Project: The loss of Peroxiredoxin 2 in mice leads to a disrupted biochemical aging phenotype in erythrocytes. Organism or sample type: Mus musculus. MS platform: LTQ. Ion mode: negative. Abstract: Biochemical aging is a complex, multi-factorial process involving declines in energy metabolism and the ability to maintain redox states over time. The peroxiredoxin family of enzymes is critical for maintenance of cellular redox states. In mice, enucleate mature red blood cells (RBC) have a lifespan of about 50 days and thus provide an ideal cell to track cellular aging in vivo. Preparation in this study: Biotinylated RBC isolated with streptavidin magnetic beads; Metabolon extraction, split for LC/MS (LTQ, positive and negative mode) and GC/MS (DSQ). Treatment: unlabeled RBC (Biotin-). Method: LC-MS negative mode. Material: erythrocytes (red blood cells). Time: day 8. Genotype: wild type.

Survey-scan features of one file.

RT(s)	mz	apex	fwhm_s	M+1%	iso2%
152	244.2	1.3e3	17	-	-
152	313.2	1.2e3	13	-	-
152	372.7	1.0e3	6	-	-
153	144.3	3.6e3	8	-	-
153	287.0	1.4e3	2	-	-
153	356.6	9.9e2	10	-	-
153	194.2	2.4e3	4	-	-
153	217.0	1.9e3	11	-	-
153	274.7	1.1e3	3	-	-
153	356.2	1.0e3	7	-	-
154	252.5	9.3e2	6	-	-
154	267.0	1.5e3	36	-	-
155	341.3	9.9e2	3	-	-
156	240.2	1.3e3	5	-	-
156	401.1	1.1e3	4	-	-
156	228.9	7.3e3	39	-	-
156	357.1	3.2e3	2	32	15
157	250.3	1.8e3	2	-	-
157	285.2	1.2e3	3	-	-
157	439.2	1.2e3	2	-	-
158	329.6	1.1e3	6	-	-
159	327.0	1.5e3	2	-	-
159	194.2	2.3e3	4	-	-
159	330.5	1.7e3	17	35	-
159	222.2	1.4e3	5	-	-
159	300.2	9.7e2	3	-	-
160	328.4	1.4e3	8	-	-
160	439.2	1.1e3	2	-	-
160	416.7	1.1e3	8	-	-
160	236.2	1.0e3	6	-	-
160	286.7	3.3e3	3	19	23
160	225.1	2.8e3	3	-	-
161	120.4	2.8e3	5	-	-
161	266.5	1.7e3	3	-	-
161	372.2	1.1e3	10	-	-
161	389.1	9.5e2	2	-	-
161	471.3	5.9e3	2	27	-
161	312.7	1.7e3	14	-	-
161	417.4	1.6e3	5	-	-
162	267.3	1.2e3	3	-	-
162	440.4	1.1e3	11	-	-
163	237.1	1.8e3	5	-	-
163	326.5	1.0e3	14	-	-
163	187.1	6.5e3	2	-	-
163	252.7	1.3e3	3	-	-
164	367.1	1.9e3	2	27	20
164	244.0	1.1e3	3	-	-
164	482.0	9.2e2	2	-	-
164	249.1	1.1e3	5	-	-
164	369.0	1.0e3	6	-	-
164	365.5	9.3e2	3	-	-
165	206.2	1.4e3	6	-	-
165	300.3	1.0e3	3	-	-
165	272.5	1.0e3	6	-	-
165	238.1	3.4e3	3	-	-
165	203.1	3.1e3	6	-	-
165	386.8	1.1e3	3	-	-
165	434.3	9.7e2	6	-	-
165	311.3	1.6e3	6	-	-
165	202.2	1.3e3	4	-	-
165	350.7	1.1e3	6	-	-
166	460.1	2.4e3	2	-	-
166	210.2	1.4e3	5	-	-
167	178.1	1.2e4	2	-	-
167	144.3	3.3e3	3	-	-
167	333.6	1.4e3	7	-	-
167	417.9	9.3e2	6	-	-
168	250.7	3.1e3	11	25	-
168	191.1	2.8e3	2	-	-
168	418.6	1.2e3	4	-	-
169	350.4	1.3e3	7	-	-
169	366.5	9.3e2	6	-	-
169	516.3	1.6e3	4	38	-
169	364.3	1.4e3	11	-	-
170	413.3	5.3e3	2	26	-
170	328.4	1.6e3	10	-	-
170	435.4	1.0e3	3	-	-
170	280.4	9.5e2	14	-	-
170	334.6	2.2e3	25	27	-
170	251.0	2.1e3	5	-	-
170	432.9	1.0e3	5	-	-
170	560.9	9.6e2	3	-	-
171	558.7	2.0e3	4	33	-
171	316.4	1.7e3	12	-	-
171	312.4	1.5e3	10	-	-
171	350.8	1.4e3	2	-	-
171	286.7	1.1e3	6	-	-
171	327.2	9.5e2	7	-	-
172	266.6	1.2e3	6	-	-
172	212.2	3.4e3	3	-	-
173	643.5	1.3e3	2	-	-
173	257.3	3.9e3	3	-	-
173	270.2	2.9e3	4	-	-
173	618.1	2.9e3	2	44	-
173	299.3	2.4e3	4	-	-
173	264.2	1.7e3	3	-	-
173	435.2	1.5e3	3	-	-
173	341.2	1.4e3	2	-	-
173	293.1	1.3e3	6	-	-
173	634.2	9.9e2	3	-	-
174	419.1	1.2e4	3	26	-
174	236.1	9.2e3	2	21	20
174	421.1	7.8e3	3	28	-
174	235.2	4.9e3	2	-	-
174	296.0	4.3e3	2	-	-
174	442.6	2.7e3	2	-	-
174	128.3	2.6e3	2	-	-
174	246.9	2.5e3	2	-	-
174	320.8	2.3e3	4	27	28
174	232.9	2.2e3	3	-	-
174	641.9	2.0e3	3	52	-
174	285.2	1.9e3	3	-	-
174	345.7	1.6e3	3	-	-
174	339.9	1.6e3	3	-	-
174	441.6	1.4e3	2	-	-
174	620.2	1.2e3	3	38	-
174	351.5	1.1e3	3	-	-
174	281.9	9.2e3	4	-	-
174	223.0	4.4e3	3	-	-
174	494.8	3.8e3	2	21	-
174	423.1	3.3e3	2	19	26
174	215.1	2.9e3	6	-	-
174	821.1	1.3e3	2	-	-
174	549.2	1.2e3	4	-	-
174	380.4	1.1e3	3	-	-
174	286.0	1.3e3	3	-	-
174	382.3	1.1e3	3	-	-
174	861.0	1.1e3	3	-	-
175	640.0	2.4e3	2	-	-
175	385.0	1.6e3	2	-	-
175	306.2	1.0e3	4	-	-
175	644.0	9.7e2	4	-	-
175	502.6	9.3e2	2	-	-
176	178.2	8.2e3	2	-	-
176	191.2	2.2e3	4	-	-
176	365.5	2.1e3	5	-	-
176	504.7	1.3e3	1	-	-
176	411.1	1.2e3	2	-	-
176	204.2	1.2e3	4	-	-
176	367.7	9.6e2	2	-	-
176	412.1	1.0e3	3	-	-
177	559.3	6.0e3	2	38	-
177	241.1	4.3e3	3	-	-
177	413.2	2.6e3	3	-	-
177	316.5	1.7e3	6	-	-
177	414.3	1.2e3	3	-	-
177	229.9	2.1e3	3	-	-
178	373.3	1.1e3	5	-	-
178	206.5	1.3e3	5	-	-
179	418.4	1.6e3	2	-	-
179	280.7	9.8e2	5	-	-
179	641.6	9.7e2	3	-	-
179	266.3	9.5e2	11	-	-
180	189.1	3.0e3	3	-	-
180	356.9	1.2e3	3	-	-
180	389.0	1.1e3	4	-	-
180	311.2	1.7e3	7	-	-
181	313.2	1.4e3	4	-	-
181	290.7	9.2e2	3	-	-
181	340.4	1.0e3	3	-	-
181	374.1	1.0e3	5	-	-
182	268.1	2.6e3	2	-	-
182	194.2	1.7e3	11	-	-
183	228.9	7.5e3	11	-	-
183	513.7	1.0e3	6	-	-
183	144.4	4.3e3	11	-	-
183	603.4	3.5e3	2	30	18
183	250.8	3.2e3	10	-	-
183	350.4	1.2e3	7	-	-
183	440.5	1.2e3	5	-	-
183	273.0	1.1e3	9	-	-
183	365.3	1.0e3	7	-	-
184	396.5	9.6e2	6	-	-
185	312.2	2.0e3	6	-	-
185	328.5	1.5e3	9	-	-
185	330.7	1.3e3	8	-	-
185	312.7	2.6e3	10	-	-
185	334.6	2.0e3	10	-	-
185	228.2	6.7e3	3	-	-
185	372.9	1.9e3	4	-	-
185	286.8	1.2e3	6	-	-
186	226.1	1.2e4	2	-	-
186	462.2	6.4e3	2	-	-
186	385.1	1.7e3	2	40	-
186	272.1	1.0e3	8	-	-
187	311.2	2.8e3	3	-	-
187	409.8	1.9e3	2	-	-
187	411.0	1.3e3	5	-	-
187	411.8	1.2e3	3	-	-
187	291.0	9.7e2	7	-	-
187	325.9	5.2e3	3	-	-
187	439.1	1.0e3	3	-	-
188	486.0	1.1e4	2	-	-
188	509.0	6.8e3	3	36	-
188	507.0	5.4e3	2	21	-
188	327.9	5.4e3	3	-	-
188	280.0	2.3e3	2	-	-
188	287.7	7.6e3	2	21	-
188	304.8	7.1e3	3	-	-
188	289.8	4.7e3	2	-	-
188	302.6	4.4e3	3	-	-
188	511.0	3.3e3	2	25	-
188	282.2	2.9e3	2	-	-
188	278.1	2.5e3	3	-	-
188	775.8	2.1e3	2	-	-
188	771.7	1.0e3	2	-	-
189	316.8	2.9e3	8	-	-
189	301.2	1.2e3	4	-	-
189	298.3	1.1e3	1	-	-
189	592.6	1.0e3	2	-	-
189	647.4	5.2e3	2	28	-
189	327.0	1.7e3	6	-	-
189	427.6	1.2e3	5	-	-
189	330.2	1.1e3	5	-	-
189	411.5	1.4e3	3	-	-
190	385.2	2.2e3	3	36	-
190	361.0	1.2e3	4	-	-
190	315.2	9.9e2	5	-	-
190	252.2	1.4e3	8	-	-
190	350.3	1.2e3	4	-	-
191	250.3	2.9e3	2	-	-
191	329.0	2.1e3	6	-	-
191	313.2	1.5e3	2	-	-
191	194.1	1.4e3	4	-	-
191	434.1	1.1e3	4	-	-
192	266.4	1.4e3	6	-	-
192	280.4	1.1e3	2	-	-
192	364.2	1.8e3	9	-	-
192	562.0	1.0e3	3	-	-
193	462.2	9.2e3	2	32	-
193	315.8	1.2e3	6	-	-
193	439.1	1.7e3	3	-	-
193	484.2	1.6e3	2	34	-
193	364.5	1.4e3	4	-	-
193	450.3	1.3e3	3	-	-
194	286.8	1.8e3	6	-	-
194	206.2	1.8e3	7	-	-
194	211.1	2.5e3	9	-	-
194	298.4	1.0e3	9	-	-
195	691.4	2.2e3	2	37	-
195	418.2	2.1e3	3	-	-
195	396.2	1.0e3	3	-	-
195	355.0	1.0e3	10	-	-
195	306.1	9.3e2	11	-	-
195	417.0	1.9e3	3	-	-
195	385.0	1.5e3	3	-	-
195	440.4	1.0e3	4	-	-
195	331.5	9.4e2	8	-	-
195	435.3	1.1e3	2	-	-
195	344.5	1.1e3	9	-	-
195	484.7	1.0e3	3	-	-
195	504.2	9.7e2	5	-	-
196	228.3	4.7e3	2	-	-
196	267.1	1.9e3	9	-	-
196	316.5	1.7e3	15	-	-
196	265.1	1.4e3	6	-	-
196	432.8	1.1e3	2	-	-
196	395.0	9.6e2	2	-	-
196	302.4	9.3e2	2	-	-
196	197.1	4.7e3	3	-	-
196	144.4	4.1e3	5	-	-
196	474.3	9.7e2	4	-	-
197	202.3	2.7e3	3	-	-
197	356.8	1.9e3	6	-	-
197	332.6	1.3e3	8	-	-
197	518.0	1.3e3	1	-	-
197	290.4	9.3e2	2	-	-
197	272.7	1.6e3	5	-	-
197	258.2	9.6e2	7	-	-
198	325.1	1.1e3	8	-	-
198	240.1	1.8e3	2	-	-
198	492.4	1.4e3	5	-	-
198	439.8	1.2e3	3	-	-
198	491.0	9.6e2	3	-	-
198	340.9	9.3e2	11	-	-
199	373.1	2.2e3	2	-	-
199	350.2	1.5e3	3	-	-
199	434.5	1.3e3	8	-	-
199	280.5	1.2e3	9	-	-
199	438.6	1.2e3	4	-	-
199	526.1	1.3e3	4	-	-
200	314.3	1.0e3	9	-	-
200	245.0	6.3e3	2	-	-
200	243.1	5.2e3	3	-	-
200	246.2	2.4e3	2	-	-
200	361.1	1.2e3	5	-	-
200	411.9	1.0e3	6	-	-
200	306.9	9.7e2	4	-	-
200	220.2	1.5e3	11	-	-
200	266.4	1.4e3	5	-	-
200	372.4	1.3e3	4	-	-
200	445.2	9.5e2	5	-	-
200	365.2	9.5e2	4	-	-
201	247.1	1.1e3	5	-	-
201	330.7	3.2e3	3	-	-
201	270.3	1.8e3	10	-	-
201	540.6	1.0e3	1	-	-
201	433.4	1.0e3	7	-	-
202	208.1	4.7e3	2	-	-
202	312.3	1.6e3	5	-	-
202	313.5	1.3e3	6	-	-
202	384.7	9.3e2	4	-	-
202	482.6	1.5e3	3	-	-
202	446.6	1.1e3	8	-	-
202	462.5	1.0e3	6	-	-
203	252.1	8.5e3	3	-	-
203	216.2	1.1e3	18	-	-
203	289.0	1.0e3	4	-	-
203	142.3	3.4e3	3	-	-
203	439.0	1.1e3	3	-	-
203	303.5	9.4e2	9	-	-
204	471.4	1.1e3	2	-	-
204	442.8	1.0e3	3	-	-
204	324.8	9.3e2	5	-	-
204	246.2	1.6e3	7	-	-
204	272.7	1.5e3	5	-	-
204	779.6	1.2e3	2	-	-
204	362.8	1.1e3	4	-	-
204	310.3	9.3e2	4	-	-
205	208.1	4.0e3	2	-	-
205	313.1	3.6e3	2	34	-
205	502.3	1.3e3	6	-	-
205	429.2	1.0e3	10	-	-
205	491.0	9.4e2	3	-	-
205	518.2	1.6e3	5	-	-
205	338.9	1.3e3	4	-	-
205	366.4	1.0e3	3	-	-
205	486.6	9.5e2	2	-	-
206	316.5	1.9e3	3	-	-
206	416.8	1.6e3	7	-	-
206	460.3	1.0e3	3	-	-
206	368.7	9.8e2	3	-	-
206	378.6	9.8e2	2	-	-
206	400.9	1.7e3	8	-	-
206	315.1	1.6e3	5	-	-
206	370.6	1.1e3	6	-	-
206	408.4	9.9e2	2	-	-
206	505.3	9.9e2	2	-	-
206	451.7	9.7e2	2	-	-
207	432.1	7.7e3	2	32	24
207	454.3	2.1e3	2	-	-
207	224.2	1.6e3	3	-	-
207	252.7	1.4e3	5	-	-
207	356.2	1.4e3	2	-	-
207	273.1	1.1e3	6	-	-
207	399.2	1.1e3	2	-	-
207	344.9	9.3e2	17	-	-
208	228.3	3.4e3	6	-	-
208	372.6	1.8e3	8	-	-
208	291.9	1.2e3	3	-	-
208	260.9	1.1e3	3	-	-
208	494.6	1.0e3	2	-	-
208	419.5	1.0e3	3	-	-
208	511.5	1.0e3	5	-	-
208	502.6	9.3e2	6	-	-
208	154.2	2.3e3	6	-	-
208	373.5	1.8e3	4	-	-
208	823.6	1.3e3	2	43	-
208	308.8	1.0e3	4	-	-
208	342.9	9.9e2	4	-	-
208	384.6	9.5e2	6	-	-
209	456.4	1.6e3	5	-	-
209	395.8	1.3e3	3	-	-
209	192.1	1.8e3	4	-	-
209	206.1	1.3e3	3	-	-
210	164.1	9.7e3	3	-	-
210	506.9	1.6e3	2	-	-
210	174.2	1.5e3	9	-	-
210	412.8	1.0e3	6	-	-
210	149.1	1.1e4	3	-	-
210	414.4	1.3e3	6	-	-
210	286.3	1.3e3	4	-	-
210	273.1	1.2e3	5	-	-
210	497.6	1.2e3	2	-	-
210	345.4	1.1e3	4	35	-
211	416.9	1.3e3	11	-	-
211	428.1	9.5e2	4	-	-
211	341.1	9.5e2	8	-	-
211	417.6	1.4e3	6	-	-
211	463.9	1.4e3	5	-	-
211	315.4	1.2e3	3	-	-
211	600.1	1.0e3	4	-	-
211	347.2	9.4e2	3	-	-
212	144.3	8.6e3	4	-	-
212	266.7	2.2e3	6	-	-
212	314.5	1.4e3	9	-	-
212	516.6	1.1e3	5	-	-
212	474.5	9.8e2	2	-	-
212	456.7	1.4e3	4	-	-
212	344.5	1.3e3	10	-	-
212	258.5	1.2e3	4	-	-
212	492.3	1.1e3	4	-	-
212	325.3	1.0e3	6	-	-
212	460.5	9.6e2	6	-	-
212	493.2	9.3e2	5	-	-
212	228.3	4.5e3	3	-	-
212	313.2	1.8e3	5	-	-
212	396.7	1.4e3	10	-	-
212	537.6	1.1e3	2	-	-
213	170.2	2.5e3	6	-	-
